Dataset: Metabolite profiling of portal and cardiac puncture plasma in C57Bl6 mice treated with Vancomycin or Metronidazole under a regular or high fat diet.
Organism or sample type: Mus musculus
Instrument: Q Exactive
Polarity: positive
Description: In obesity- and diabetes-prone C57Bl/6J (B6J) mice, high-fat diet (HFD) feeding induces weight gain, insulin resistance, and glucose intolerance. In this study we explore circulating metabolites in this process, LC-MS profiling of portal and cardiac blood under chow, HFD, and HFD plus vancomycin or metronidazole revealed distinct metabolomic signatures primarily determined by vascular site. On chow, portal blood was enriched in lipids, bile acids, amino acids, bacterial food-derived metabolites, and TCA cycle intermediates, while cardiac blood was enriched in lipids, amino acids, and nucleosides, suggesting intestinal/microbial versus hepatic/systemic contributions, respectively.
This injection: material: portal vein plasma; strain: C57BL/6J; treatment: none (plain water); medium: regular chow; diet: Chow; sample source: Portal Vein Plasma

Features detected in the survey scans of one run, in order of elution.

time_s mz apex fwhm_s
417 195.122 5.4e5 34
417 198.184 4.0e5 37
417 240.179 2.2e5 8
417 158.153 4.4e5 3
417 155.009 4.4e5 3
417 391.281 1.9e5 12
418 347.296 5.1e5 3
418 74.060 2.7e5 4
418 173.149 2.4e5 3
418 613.335 2.0e5 4
418 294.030 1.6e5 4
419 136.075 1.7e6 3
419 226.043 1.2e6 3
419 154.122 6.1e5 3
419 274.095 3.0e5 3
419 292.130 2.1e5 2
419 307.117 2.0e5 4
419 147.043 1.7e5 2
419 308.125 8.6e5 4
419 288.153 8.1e5 4
419 194.127 5.4e5 5
419 203.222 3.7e5 11
419 123.043 3.3e5 3
419 114.091 1.7e5 17
419 150.127 1.8e6 4
419 100.075 2.2e5 19
419 159.955 2.0e5 2
419 135.101 2.4e5 24
419 137.078 2.1e5 4
419 73.084 2.0e5 1
420 697.355 5.6e5 3
420 260.158 2.6e5 4
420 234.156 1.7e6 5
420 81.017 4.5e5 20
420 355.217 4.3e5 3
420 608.381 3.4e5 5
420 229.201 2.5e5 6
420 788.603 2.2e5 4
420 692.400 8.2e5 4
420 261.129 2.1e5 10
